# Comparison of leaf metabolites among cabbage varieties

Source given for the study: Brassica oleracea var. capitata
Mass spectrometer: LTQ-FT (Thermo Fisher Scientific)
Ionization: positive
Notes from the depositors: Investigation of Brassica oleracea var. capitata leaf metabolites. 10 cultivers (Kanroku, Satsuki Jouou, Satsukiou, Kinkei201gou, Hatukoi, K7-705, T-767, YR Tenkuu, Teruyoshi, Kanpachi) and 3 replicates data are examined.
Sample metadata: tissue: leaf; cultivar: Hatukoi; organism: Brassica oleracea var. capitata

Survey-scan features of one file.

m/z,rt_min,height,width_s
705.525,36.36,8.4e3,30
1134.745,36.36,8.4e3,10
418.222,36.42,2.5e4,11
766.205,36.42,1.7e4,8
726.507,36.42,1.5e4,71
545.944,36.42,1.3e4,54
713.512,36.42,1.2e4,13
762.172,36.42,1.1e4,7
834.409,36.42,7.7e3,38
764.208,36.45,4.7e4,11
790.379,36.45,4.2e4,7
995.453,36.45,3.4e4,13
621.354,36.45,3.0e4,11
449.266,36.45,1.8e4,23
575.502,36.45,1.1e4,17
762.198,36.45,1.1e4,14
266.228,36.48,2.1e4,14
280.248,36.48,2.0e4,15
610.296,36.48,1.4e4,11
404.212,36.48,1.3e4,9
249.206,36.51,6.0e4,22
382.029,36.51,3.1e4,19
271.188,36.51,2.1e4,11
704.522,36.51,1.9e4,27
835.535,36.51,1.8e4,57
379.029,36.51,1.3e4,27
639.258,36.54,4.5e4,8
685.496,36.54,1.2e4,33
685.450,36.57,3.0e4,51
476.277,36.60,3.4e4,10
506.176,36.65,4.4e4,8
1126.686,36.65,2.8e4,13
811.376,36.65,2.6e4,22
861.359,36.68,6.1e4,16
1495.815,36.68,3.8e4,18
612.208,36.68,3.0e4,18
1123.719,36.68,2.3e4,31
377.032,36.68,1.8e4,57
726.344,36.68,1.6e4,16
811.919,36.71,4.0e4,185
253.073,36.71,2.4e4,10
1124.602,36.71,2.1e4,31
610.211,36.71,1.8e4,32
833.501,36.71,1.7e4,10
493.117,36.73,1.7e4,70
224.185,36.84,1.1e4,14
315.093,36.87,1.5e4,19
381.035,36.90,3.6e4,46
551.852,36.90,2.4e4,10
810.938,36.90,1.3e4,202
266.232,36.93,5.8e4,52
609.291,36.96,4.2e4,55
249.206,36.96,2.1e4,15
728.366,36.96,1.3e4,25
382.029,36.99,3.2e4,21
377.046,37.02,1.1e4,15
608.267,37.02,9.2e3,13
253.089,37.02,7.8e3,11
308.000,37.05,2.2e4,63
811.904,37.08,1.3e4,38
309.997,37.11,1.8e4,34
727.363,37.14,6.0e4,230
726.325,37.14,1.9e4,139
315.093,37.14,1.6e4,31
476.262,37.14,1.4e4,10
469.339,37.14,9.2e3,118
697.480,37.18,1.3e4,62
836.537,37.18,1.0e4,25
198.185,37.21,8.8e3,23
382.029,37.24,2.8e4,29
249.206,37.24,2.0e4,10
1146.754,37.24,1.5e4,36
554.175,37.24,1.4e4,13
699.495,37.24,1.2e4,25
1104.705,37.24,9.2e3,42
712.487,37.30,1.0e4,31
378.018,37.30,8.2e3,33
223.482,37.34,7.7e3,19
381.035,37.37,3.0e4,10
309.997,37.37,1.8e4,27
224.185,37.37,1.5e4,17
389.111,37.37,1.5e4,16
727.510,37.37,1.1e4,47
463.130,37.37,1.0e4,56
626.278,37.40,1.1e4,29
694.452,37.40,8.8e3,29
834.475,37.40,8.4e3,23
835.519,37.43,1.6e4,19
599.503,37.43,9.7e3,16
664.490,37.47,2.9e4,174
728.486,37.47,8.4e3,23
518.333,37.50,1.3e4,10
518.341,37.50,8.8e3,12
380.037,37.53,2.0e4,57
834.504,37.53,1.3e4,23
852.561,37.53,1.0e4,25
819.416,37.53,9.8e3,27
850.494,37.53,8.6e3,12
703.478,37.53,8.2e3,20
223.480,37.53,8.0e3,16
1118.764,37.56,1.9e4,43
843.454,37.56,1.4e4,71
1118.792,37.59,9.4e3,26
1102.620,37.63,1.1e4,77
1102.738,37.63,9.3e3,26
382.029,37.66,2.5e4,12
810.454,37.66,1.2e4,66
1124.724,37.66,9.0e3,20
611.287,37.69,4.8e4,1575
541.281,37.69,3.2e4,67
713.502,37.73,1.2e4,20
343.266,37.73,1.0e4,59
834.477,37.73,9.4e3,10
726.377,37.76,1.6e4,39
382.029,37.79,2.3e4,8
235.184,37.86,2.2e4,14
1495.808,37.86,1.8e4,26
780.554,37.86,1.5e4,58
1147.758,37.86,1.1e4,55
551.351,37.89,3.6e4,48
249.206,37.89,2.2e4,44
554.176,37.89,1.1e4,32
315.093,37.93,1.5e4,61
711.481,37.93,9.7e3,85
540.592,37.96,1.1e4,34
378.018,37.99,8.8e3,41
727.328,37.99,8.1e3,28
685.496,38.03,1.3e4,8
377.047,38.03,1.0e4,61
1124.723,38.03,8.8e3,14
379.029,38.06,1.2e4,66
391.283,38.06,8.3e3,12
239.212,38.06,8.0e3,24
689.503,38.09,9.5e3,18
850.524,38.09,8.8e3,30
686.470,38.09,8.1e3,22
223.486,38.12,1.2e4,40
599.408,38.16,1.8e4,14
327.271,38.16,9.1e3,16
811.877,38.16,8.2e3,18
381.035,38.22,3.8e4,18
308.000,38.22,2.7e4,36
608.267,38.26,1.4e4,53
657.265,38.26,1.2e4,58
378.018,38.26,8.1e3,16
449.266,38.29,1.8e4,24
834.408,38.29,9.5e3,36
380.038,38.32,1.9e4,14
685.496,38.32,1.3e4,10
672.467,38.32,7.7e3,12
338.341,38.36,2.2e4,42
610.296,38.39,1.7e4,24
376.021,38.39,1.3e4,34
480.157,38.39,1.3e4,57
1123.750,38.39,1.1e4,22
726.377,38.39,9.2e3,16
266.232,38.42,4.1e4,60
810.455,38.42,9.4e3,22
628.194,38.42,9.3e3,50
811.903,38.49,1.2e4,38
343.267,38.49,1.2e4,26
1120.657,38.49,1.1e4,74
727.510,38.49,1.0e4,18
673.480,38.49,9.5e3,26
541.281,38.52,4.5e4,22
833.500,38.52,1.8e4,179
702.490,38.52,8.2e3,20
1101.765,38.55,9.5e3,44
713.502,38.59,1.3e4,28
712.487,38.59,1.3e4,30
1124.723,38.59,9.5e3,44
609.302,38.62,2.7e4,1550
819.415,38.62,1.2e4,10
341.250,38.62,8.1e3,10
707.450,38.69,8.2e3,24
378.018,38.72,1.3e4,44
327.271,38.72,1.1e4,20
1119.768,38.72,9.7e3,30
724.456,38.72,9.2e3,42
378.048,38.72,7.6e3,38
249.206,38.75,2.0e4,30
612.289,38.75,1.1e4,42
546.278,38.79,1.0e4,14
834.408,38.79,8.0e3,18
850.525,38.79,7.6e3,22
315.092,38.82,1.4e4,12
1102.624,38.82,1.3e4,46
379.029,38.82,1.2e4,38
859.534,38.82,1.0e4,12
716.522,38.82,8.8e3,18
308.000,38.86,2.4e4,26
478.292,38.86,2.3e4,8
1101.630,38.86,1.0e4,12
850.500,38.86,8.5e3,18
338.341,38.89,3.8e4,38
309.997,38.89,2.0e4,50
379.043,38.89,1.4e4,32
377.047,38.89,9.5e3,46
834.522,38.92,4.7e4,366
224.185,38.92,9.1e3,24
850.544,38.96,4.9e4,270
1293.756,38.96,1.5e4,22
696.470,38.96,1.0e4,20
694.453,38.96,9.6e3,32
727.330,38.96,7.8e3,38
607.265,38.99,3.6e4,216
730.538,38.99,1.1e4,20
253.086,39.02,3.7e4,48
308.000,39.02,2.3e4,46
249.206,39.02,1.8e4,16
345.282,39.02,1.1e4,42
315.093,39.05,1.8e4,16
1218.776,39.05,1.1e4,26
810.955,39.05,1.0e4,130
835.520,39.09,1.6e4,48
712.465,39.09,9.0e3,50
612.208,39.12,1.7e4,44
1147.755,39.12,1.1e4,28
541.612,39.12,1.0e4,18
762.529,39.12,8.9e3,12
712.487,39.16,1.2e4,50
378.019,39.16,1.1e4,26
495.114,39.19,1.8e4,152
758.496,39.19,1.1e4,40
612.290,39.19,1.0e4,32
520.340,39.22,4.1e4,10
338.341,39.22,3.8e4,14
223.485,39.26,1.2e4,14
1119.770,39.26,9.0e3,18
1124.604,39.29,1.5e4,124
315.093,39.33,1.7e4,44
376.022,39.33,1.1e4,20
249.206,39.36,1.9e4,38
1124.722,39.36,1.1e4,22
834.476,39.36,1.0e4,114
609.237,39.39,1.0e4,46
378.049,39.39,8.7e3,10
381.035,39.43,3.7e4,26
382.029,39.43,3.0e4,74
327.271,39.43,1.3e4,46
478.292,39.46,3.9e4,10
685.467,39.46,2.1e4,24
709.446,39.46,9.4e3,95
836.538,39.49,1.2e4,69
469.353,39.53,6.0e4,44
338.341,39.53,5.0e4,22
713.502,39.53,1.4e4,18
812.420,39.53,1.1e4,46
267.236,39.53,8.9e3,12
376.287,39.56,1.1e4,46
727.510,39.59,1.2e4,46
730.538,39.59,1.1e4,20
379.045,39.59,9.6e3,14
714.516,39.66,1.1e4,42
223.482,39.66,9.2e3,16
1147.759,39.69,9.9e3,14
708.435,39.69,9.7e3,22
380.028,39.73,2.3e4,24
686.471,39.73,1.4e4,26
1124.599,39.73,1.2e4,10
711.482,39.73,1.1e4,80
1118.794,39.73,9.1e3,76
338.334,39.73,8.5e3,58
540.928,39.73,7.8e3,36
463.130,39.76,1.5e4,112
759.573,39.76,1.2e4,74
780.554,39.76,9.7e3,18
672.467,39.76,9.4e3,14
342.732,39.76,8.9e3,18
382.029,39.80,3.4e4,40
376.022,39.80,1.5e4,24
1218.775,39.80,1.1e4,24
716.522,39.83,1.5e4,28
640.286,39.83,1.4e4,18
379.029,39.83,1.4e4,66
1102.621,39.83,1.2e4,52
710.473,39.83,1.2e4,12
1294.759,39.86,9.9e3,22
345.282,39.86,9.3e3,51
1120.657,39.86,8.9e3,72
381.035,39.90,3.4e4,12
308.000,39.90,2.4e4,18
707.492,39.90,1.0e4,30
520.321,39.93,9.5e3,14
852.561,39.93,9.3e3,20
1125.621,39.93,8.0e3,14
266.232,39.96,3.6e4,8
545.944,39.96,1.4e4,20
1101.736,39.99,1.3e4,28
726.345,39.99,1.2e4,8
309.997,40.03,2.1e4,51
379.034,40.03,1.6e4,82
713.502,40.03,1.5e4,28
851.548,40.09,2.4e4,66
235.174,40.09,1.3e4,68
224.186,40.09,9.9e3,58
469.353,40.13,5.5e4,78
833.472,40.13,1.4e4,167
689.503,40.13,1.1e4,18
561.817,40.13,9.4e3,10
762.529,40.13,8.8e3,40
540.593,40.16,1.1e4,136
758.497,40.16,9.4e3,31
834.408,40.16,8.7e3,29
1101.633,40.19,1.4e4,16
746.506,40.19,1.2e4,30
712.487,40.19,1.2e4,10
711.513,40.19,7.7e3,20
1132.739,40.23,3.5e4,215
382.029,40.23,3.0e4,34
1124.723,40.23,1.4e4,53
812.415,40.23,9.8e3,12
608.268,40.23,9.5e3,24
714.506,40.26,1.2e4,38
381.035,40.29,3.8e4,16
713.512,40.29,2.9e4,43
377.046,40.29,1.2e4,38
730.538,40.33,1.2e4,66
672.468,40.33,1.1e4,32
379.043,40.33,1.1e4,15
253.086,40.39,3.0e4,86
653.381,40.39,1.1e4,57
1101.767,40.39,8.8e3,22
308.000,40.42,2.5e4,26
1123.717,40.42,2.1e4,88
792.222,40.42,1.7e4,15
859.535,40.42,8.7e3,17
432.225,40.45,4.4e4,15
266.232,40.45,3.7e4,25
790.265,40.45,1.3e4,15
378.018,40.45,1.3e4,34
1118.794,40.45,1.0e4,13
446.253,40.48,5.8e4,13
867.372,40.48,5.0e4,11
794.236,40.48,4.1e4,15
846.396,40.48,3.5e4,11
299.149,40.48,3.4e4,11
1017.518,40.48,2.3e4,11
453.167,40.48,2.0e4,11
437.194,40.48,1.7e4,9
516.295,40.48,1.6e4,9
216.116,40.48,1.4e4,11
376.022,40.48,1.3e4,17
847.469,40.48,1.3e4,11
709.498,40.48,8.6e3,15
1294.756,40.48,7.7e3,11
460.269,40.51,3.2e4,13
532.348,40.51,1.9e4,13
532.300,40.51,1.4e4,15
846.466,40.51,1.3e4,13
792.260,40.51,1.3e4,13
235.186,40.51,1.1e4,24
515.321,40.54,2.8e4,7
216.116,40.54,1.5e4,11
532.272,40.54,1.3e4,18
342.732,40.54,1.2e4,35
433.235,40.57,1.4e4,11
640.286,40.57,1.0e4,32
708.485,40.57,9.7e3,20
812.422,40.63,1.1e4,11
469.347,40.63,1.1e4,41
685.428,40.66,8.2e3,28
759.574,40.70,1.4e4,26
376.287,40.70,1.0e4,26
725.476,40.70,8.1e3,12
727.363,40.73,3.8e4,166
1495.805,40.73,1.7e4,173
819.416,40.73,8.9e3,8
266.232,40.76,3.5e4,18
540.593,40.76,1.1e4,92
309.997,40.80,2.1e4,38
315.093,40.80,1.5e4,90
1219.780,40.80,1.2e4,24
338.334,40.80,1.0e4,28
249.206,40.83,1.6e4,82
308.000,40.87,2.7e4,16
376.051,40.87,9.7e3,30
1119.768,40.87,9.2e3,20
599.409,40.90,2.9e4,12
545.943,40.90,1.7e4,14
389.111,40.90,1.6e4,65
834.504,40.90,1.2e4,26
551.351,40.93,3.1e4,20
834.475,40.93,8.8e3,26
266.232,40.97,3.3e4,12
710.473,41.03,1.2e4,24
378.018,41.03,1.0e4,28
556.173,41.03,8.1e3,24
266.232,41.07,3.7e4,14
249.206,41.07,1.7e4,34
726.325,41.07,1.5e4,38
599.503,41.07,1.3e4,50
747.517,41.07,1.3e4,22
610.296,41.07,1.3e4,20
377.046,41.07,1.2e4,105
711.513,41.07,8.3e3,14
359.261,41.07,8.2e3,42
818.915,41.10,1.8e4,32
1142.661,41.10,8.8e3,28
1124.754,41.10,8.7e3,32
